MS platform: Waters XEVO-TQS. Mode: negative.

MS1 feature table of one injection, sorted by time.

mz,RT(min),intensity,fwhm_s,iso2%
276.864,6.08,6.8e6,12,-
277.248,6.08,6.6e6,8,-
276.928,6.08,6.5e6,12,-
276.608,6.08,6.3e6,12,-
175.498,6.08,6.2e6,12,-
276.480,6.08,6.1e6,20,-
146.425,6.08,6.1e6,18,-
308.815,6.08,5.8e6,16,-
277.120,6.08,5.6e6,10,-
277.056,6.08,5.3e6,18,-
147.386,6.08,5.1e6,18,-
277.184,6.08,4.9e6,10,-
276.544,6.08,4.5e6,20,-
305.486,6.08,3.4e6,8,-
224.677,6.08,3.3e6,55,-
176.971,6.08,3.0e6,10,-
305.358,6.12,9.7e6,10,-
308.879,6.12,7.1e6,20,-
174.345,6.12,6.9e6,10,-
309.071,6.12,6.8e6,16,-
309.135,6.12,6.4e6,16,-
434.821,6.12,6.3e6,8,-
309.199,6.12,6.1e6,18,-
309.391,6.12,5.4e6,18,-
308.687,6.12,5.4e6,18,-
278.721,6.12,4.0e6,27,-
308.623,6.12,3.9e6,10,-
276.416,6.12,3.9e6,22,-
175.562,6.12,3.8e6,8,-
278.977,6.12,3.8e6,22,-
176.138,6.12,3.3e6,12,-
278.593,6.12,3.0e6,27,-
176.267,6.12,2.5e6,12,-
427.586,6.15,1.0e7,10,-
309.263,6.15,5.6e6,20,-
224.741,6.15,3.6e6,33,-
175.690,6.15,3.1e6,12,-
278.529,6.15,2.4e6,29,-
299.531,6.19,1.0e7,10,-
161.602,6.19,7.3e6,29,-
224.997,6.19,3.3e6,29,-
226.662,6.19,3.0e6,47,-
157.376,6.22,3.8e6,8,-
121.706,6.22,3.3e6,24,-
135.539,6.22,3.0e6,37,-
137.204,6.22,2.9e6,14,-
224.613,6.22,2.4e6,45,-
121.898,6.22,2.3e6,8,-
322.710,6.25,8.6e6,20,-
132.401,6.25,8.5e6,24,-
323.414,6.25,7.8e6,16,-
133.233,6.25,6.0e6,35,-
323.542,6.25,5.3e6,18,-
136.563,6.25,5.2e6,29,-
136.691,6.25,4.8e6,29,-
136.627,6.25,4.7e6,37,-
133.297,6.25,3.5e6,22,-
122.026,6.25,2.6e6,12,-
323.030,6.29,1.0e7,18,-
234.346,6.29,1.0e7,67,-
322.966,6.29,1.0e7,16,-
230.632,6.29,9.8e6,63,-
323.158,6.29,9.8e6,18,-
323.094,6.29,9.4e6,18,-
230.568,6.29,8.5e6,131,-
322.646,6.29,6.2e6,18,-
322.582,6.29,4.5e6,10,-
135.282,6.29,4.4e6,43,-
132.337,6.29,4.3e6,39,-
137.011,6.29,4.2e6,35,-
324.438,6.29,3.7e6,10,-
226.726,6.29,3.1e6,10,-
98.844,6.29,2.3e6,10,-
322.838,6.32,1.0e7,14,-
322.774,6.32,9.9e6,14,-
159.425,6.32,8.2e6,35,-
323.478,6.32,7.7e6,14,-
230.376,6.32,7.2e6,65,-
137.075,6.32,4.4e6,45,-
136.499,6.32,3.4e6,43,-
323.350,6.36,1.0e7,16,-
314.386,6.36,9.3e6,10,-
440.583,6.36,8.7e6,10,-
183.118,6.36,6.8e6,29,-
257.334,6.36,5.6e6,18,-
259.767,6.36,5.6e6,14,-
259.959,6.36,5.5e6,24,-
323.606,6.36,5.4e6,10,-
379.118,6.36,5.2e6,8,-
182.734,6.36,4.9e6,18,-
253.428,6.36,4.5e6,22,-
260.023,6.36,4.5e6,29,-
260.088,6.36,4.0e6,16,-
313.938,6.39,9.3e6,10,-
313.874,6.39,9.2e6,10,-
441.608,6.39,8.3e6,8,-
187.089,6.39,7.6e6,20,-
396.342,6.39,6.3e6,8,-
259.511,6.39,5.4e6,22,-
396.214,6.39,4.7e6,10,-
183.246,6.39,4.6e6,22,-
378.862,6.39,4.5e6,8,-
186.897,6.42,9.2e6,22,-
161.538,6.42,8.5e6,29,-
186.961,6.42,8.3e6,20,-
161.986,6.42,8.2e6,37,-
396.086,6.42,5.3e6,8,-
136.883,6.42,5.1e6,43,-
236.395,6.42,4.2e6,22,-
162.242,6.42,4.2e6,27,-
259.383,6.42,4.1e6,20,-
247.921,6.42,3.2e6,45,-
261.560,6.42,3.2e6,16,-
136.435,6.42,3.1e6,39,-
186.704,6.46,1.0e7,18,-
186.833,6.46,9.3e6,20,-
186.576,6.46,9.1e6,12,-
186.768,6.46,8.9e6,14,-
187.153,6.46,8.1e6,14,-
187.025,6.46,7.6e6,22,-
188.754,6.46,6.9e6,16,-
186.448,6.46,6.4e6,12,-
188.626,6.46,5.9e6,12,-
189.138,6.46,5.6e6,12,-
160.257,6.46,5.4e6,65,-
186.384,6.46,5.2e6,12,-
187.281,6.46,5.0e6,12,-
188.690,6.46,5.0e6,14,-
188.562,6.46,4.2e6,12,-
189.202,6.46,3.4e6,18,-
161.474,6.49,7.7e6,35,-
186.512,6.49,6.7e6,14,-
161.730,6.49,6.6e6,55,-
337.372,6.49,6.5e6,10,-
187.217,6.49,6.3e6,14,-
336.924,6.49,6.2e6,16,-
336.796,6.49,6.2e6,12,-
161.410,6.49,5.7e6,39,-
231.145,6.49,5.2e6,65,-
230.248,6.49,5.0e6,18,-
236.972,6.49,4.9e6,22,-
259.895,6.49,4.5e6,22,-
237.036,6.49,4.1e6,16,-
160.321,6.49,3.2e6,29,-
61.827,6.49,3.1e6,18,-
261.752,6.49,2.8e6,16,-
159.553,6.53,1.0e7,33,-
160.129,6.53,9.5e6,33,-
159.745,6.53,9.5e6,71,-
230.696,6.53,9.4e6,29,-
134.450,6.53,8.7e6,31,-
230.953,6.53,8.3e6,29,-
159.489,6.53,8.0e6,71,-
233.194,6.53,7.8e6,67,-
161.858,6.53,7.6e6,37,-
231.017,6.53,7.5e6,22,-
162.114,6.53,7.3e6,31,-
186.640,6.53,7.2e6,14,-
161.794,6.53,7.1e6,27,-
337.244,6.53,6.9e6,16,-
162.050,6.53,6.7e6,63,-
336.988,6.53,6.5e6,12,-
162.178,6.53,6.5e6,27,-
337.180,6.53,6.1e6,16,-
337.308,6.53,6.0e6,16,-
236.523,6.53,5.6e6,18,-
236.716,6.53,5.3e6,33,-
188.818,6.53,4.7e6,14,-
188.497,6.53,4.0e6,8,-
234.282,6.56,7.9e6,65,-
337.052,6.56,6.6e6,16,-
236.780,6.56,6.4e6,29,-
278.785,6.56,3.5e6,27,-
276.864,6.56,3.5e6,14,-
454.733,6.59,1.0e7,12,-
455.373,6.59,1.0e7,12,-
455.053,6.59,9.7e6,14,-
455.437,6.59,8.0e6,12,-
393.396,6.59,7.2e6,12,-
455.501,6.59,6.7e6,12,-
182.670,6.59,5.5e6,31,-
258.167,6.59,4.3e6,33,-
454.861,6.63,9.8e6,12,-
455.117,6.63,8.7e6,12,-
454.797,6.63,8.3e6,12,-
393.076,6.63,8.0e6,10,-
328.600,6.63,7.2e6,12,-
393.332,6.63,7.1e6,12,-
393.204,6.63,6.9e6,12,-
393.012,6.63,6.6e6,10,-
392.820,6.63,6.1e6,12,-
455.565,6.63,5.2e6,12,-
454.605,6.63,4.6e6,8,-
392.948,6.66,8.0e6,10,-
253.748,6.66,6.2e6,14,-
183.054,6.66,6.0e6,45,-
410.363,6.66,4.9e6,12,-
256.182,6.66,4.7e6,18,-
409.915,6.66,4.0e6,12,-
169.415,6.66,3.3e6,27,-
409.787,6.66,3.3e6,22,-
393.140,6.70,9.3e6,12,-
245.872,6.70,9.0e6,20,-
245.936,6.70,8.5e6,20,-
245.680,6.70,7.1e6,22,-
392.884,6.70,5.2e6,12,-
410.299,6.70,4.2e6,14,-
253.364,6.70,4.0e6,14,-
249.842,6.73,3.4e6,18,-
224.741,6.73,3.3e6,14,-
161.602,6.76,4.1e6,41,-
406.970,6.83,7.5e6,14,-
468.882,6.83,7.0e6,10,-
406.842,6.83,6.8e6,12,-
367.337,6.83,5.5e6,8,-
161.794,6.83,4.6e6,41,-
424.129,6.87,7.2e6,12,-
406.906,6.87,7.1e6,12,-
186.768,6.87,7.0e6,12,-
407.418,6.87,7.0e6,12,-
407.226,6.87,6.9e6,10,-
407.162,6.87,6.5e6,14,-
407.290,6.87,6.5e6,10,-
424.001,6.87,6.4e6,10,-
469.074,6.87,6.2e6,12,-
424.257,6.87,5.8e6,8,-
424.321,6.87,5.3e6,10,-
162.178,6.87,5.1e6,31,-
423.873,6.87,4.2e6,10,-
424.449,6.87,4.0e6,12,-
161.922,6.90,5.3e6,35,-
186.961,6.90,5.3e6,10,-
234.218,6.90,4.7e6,92,-
162.114,6.90,4.6e6,29,-
190.931,6.90,3.1e6,43,-
62.147,6.90,2.9e6,33,-
259.959,6.93,6.4e6,29,-
161.538,6.93,5.7e6,27,-
259.511,6.93,5.0e6,31,-
260.023,6.93,3.7e6,12,-
161.474,6.93,3.6e6,22,-
161.410,6.93,3.4e6,22,-
235.115,6.97,9.4e6,35,-
236.459,6.97,4.6e6,73,-
61.763,6.97,3.1e6,63,-
310.480,7.00,5.1e6,31,-
190.867,7.00,3.8e6,29,-
135.731,7.00,2.6e6,18,-
259.575,7.04,4.8e6,14,-
259.767,7.04,4.2e6,20,-
310.352,7.04,2.7e6,12,-
352.803,7.07,9.6e6,10,-
353.379,7.07,9.5e6,6,-
353.123,7.07,8.6e6,12,-
352.931,7.07,7.9e6,10,-
352.739,7.07,7.3e6,16,-
254.197,7.07,4.5e6,24,-
259.703,7.07,2.7e6,16,-
232.169,7.07,2.2e6,16,-
353.443,7.10,8.2e6,10,-
253.236,7.10,2.8e6,33,-
276.800,7.14,4.3e6,29,-
146.425,7.14,3.7e6,18,-
278.465,7.14,3.3e6,16,-
147.322,7.14,3.3e6,24,-
190.739,7.14,3.3e6,47,-
191.123,7.14,3.0e6,18,-
312.849,7.17,5.8e6,80,-
190.995,7.17,4.1e6,35,-
191.059,7.17,3.1e6,29,-
279.041,7.17,3.0e6,29,-
190.611,7.17,2.9e6,39,-
231.081,7.21,6.4e6,65,-
190.803,7.21,3.4e6,61,-
61.955,7.21,3.4e6,59,-
313.425,7.21,2.7e6,12,-
156.351,7.27,2.0e6,10,-
136.051,7.31,3.3e6,24,-
146.489,7.31,2.8e6,51,-
250.162,7.31,2.7e6,10,-
296.585,7.31,2.2e6,12,-
213.023,7.34,2.9e6,27,-
161.538,7.34,2.4e6,8,-
283.203,7.34,2.3e6,12,-
282.947,7.38,2.3e6,18,-
232.233,7.41,6.8e6,96,-
236.844,7.41,5.9e6,61,-
61.827,7.41,3.9e6,53,-
182.478,7.41,2.4e6,31,-
237.164,7.44,2.6e6,12,-
322.710,7.48,4.8e6,16,-
231.209,7.48,4.5e6,47,-
259.383,7.48,4.0e6,14,-
159.361,7.48,3.1e6,67,-
249.330,7.48,2.8e6,16,-
322.582,7.48,2.6e6,16,-
298.186,7.51,3.3e6,14,-
183.182,7.51,3.2e6,35,-
236.267,7.51,3.0e6,18,-
257.718,7.55,9.6e6,73,-
253.684,7.55,8.9e6,22,-
312.913,7.55,6.4e6,12,-
259.703,7.55,2.4e6,18,-
230.504,7.58,8.1e6,53,-
259.575,7.61,3.3e6,39,-
161.858,7.61,2.8e6,8,-
280.834,7.61,2.5e6,18,-
299.339,7.65,8.9e6,12,-
299.211,7.65,7.0e6,14,-
299.403,7.65,6.1e6,35,-
299.467,7.65,5.9e6,27,-
299.531,7.65,5.6e6,12,-
299.595,7.65,4.3e6,33,-
212.703,7.65,3.6e6,37,-
61.891,7.65,3.3e6,53,-
224.293,7.65,2.9e6,41,-
212.511,7.65,2.7e6,14,-
182.606,7.68,5.1e6,12,-
298.122,7.68,3.2e6,24,-
298.250,7.68,2.7e6,14,-
327.192,7.71,4.4e6,63,-
254.197,7.71,3.3e6,35,-
212.575,7.71,3.0e6,16,-
158.336,7.71,2.8e6,14,-
299.723,7.71,2.7e6,14,-
278.273,7.75,3.8e6,24,-
213.279,7.75,3.5e6,12,-
230.760,7.78,9.0e6,63,-
277.056,7.78,3.1e6,24,-
340.638,7.78,2.9e6,12,-
297.930,7.82,4.0e6,20,-
297.802,7.82,3.8e6,45,-
347.617,7.82,3.5e6,14,-
276.352,7.82,3.4e6,31,-
297.866,7.82,3.3e6,39,-
324.246,7.82,3.1e6,22,-
230.440,7.85,8.8e6,65,-
313.169,7.85,4.8e6,65,-
182.478,7.85,4.2e6,22,-
298.058,7.85,4.0e6,43,-
259.895,7.85,3.5e6,16,-
236.523,7.88,4.7e6,33,-
327.384,7.88,3.8e6,49,-
299.275,7.88,3.3e6,12,-
183.246,7.88,3.0e6,16,-
156.351,7.88,2.9e6,20,-
236.972,7.92,6.6e6,63,-
236.651,7.92,5.1e6,43,-
233.258,7.92,4.8e6,77,-
347.681,7.92,3.8e6,12,-
249.266,7.92,2.7e6,16,-
236.908,7.95,4.8e6,73,-
253.236,7.95,4.6e6,20,-
347.809,7.95,4.1e6,35,-
347.937,7.99,4.7e6,16,-
327.320,8.02,3.4e6,24,-
377.070,8.05,9.9e6,31,-
377.326,8.05,8.4e6,43,-
182.606,8.05,5.8e6,12,-
133.297,8.05,4.6e6,65,-
313.233,8.05,4.4e6,86,-
230.632,8.09,9.5e6,67,-
377.454,8.09,8.1e6,35,-
377.006,8.09,8.1e6,29,-
376.942,8.09,7.3e6,18,-
276.544,8.09,6.9e6,51,-
278.977,8.09,6.0e6,31,-
376.877,8.09,5.9e6,29,-
276.480,8.09,5.9e6,31,-
136.499,8.09,5.7e6,61,-
376.813,8.09,5.6e6,43,-
136.371,8.09,5.5e6,67,-
276.800,8.09,5.3e6,47,-
253.940,8.12,1.0e7,39,-
254.068,8.12,1.0e7,16,-
253.492,8.12,1.0e7,65,-
253.748,8.12,1.0e7,69,-
253.876,8.12,1.0e7,51,-
377.198,8.12,9.9e6,33,-
278.337,8.12,9.9e6,22,-
257.974,8.12,9.8e6,75,-
377.134,8.12,9.8e6,31,-
257.206,8.12,9.7e6,14,-
133.233,8.12,9.6e6,90,-
230.888,8.12,9.6e6,59,-
253.556,8.12,9.5e6,65,-
253.364,8.12,9.2e6,57,-
278.849,8.12,9.0e6,22,-
257.846,8.12,8.9e6,84,-
278.657,8.12,8.9e6,18,-
136.883,8.12,8.9e6,37,-
136.947,8.12,8.8e6,49,-
136.819,8.12,8.6e6,39,-
258.038,8.12,8.5e6,51,-
322.710,8.12,8.4e6,16,-
230.824,8.12,8.3e6,63,-
278.721,8.12,8.3e6,51,-
258.102,8.12,8.3e6,69,-
231.017,8.12,8.0e6,63,-
136.627,8.12,8.0e6,18,-
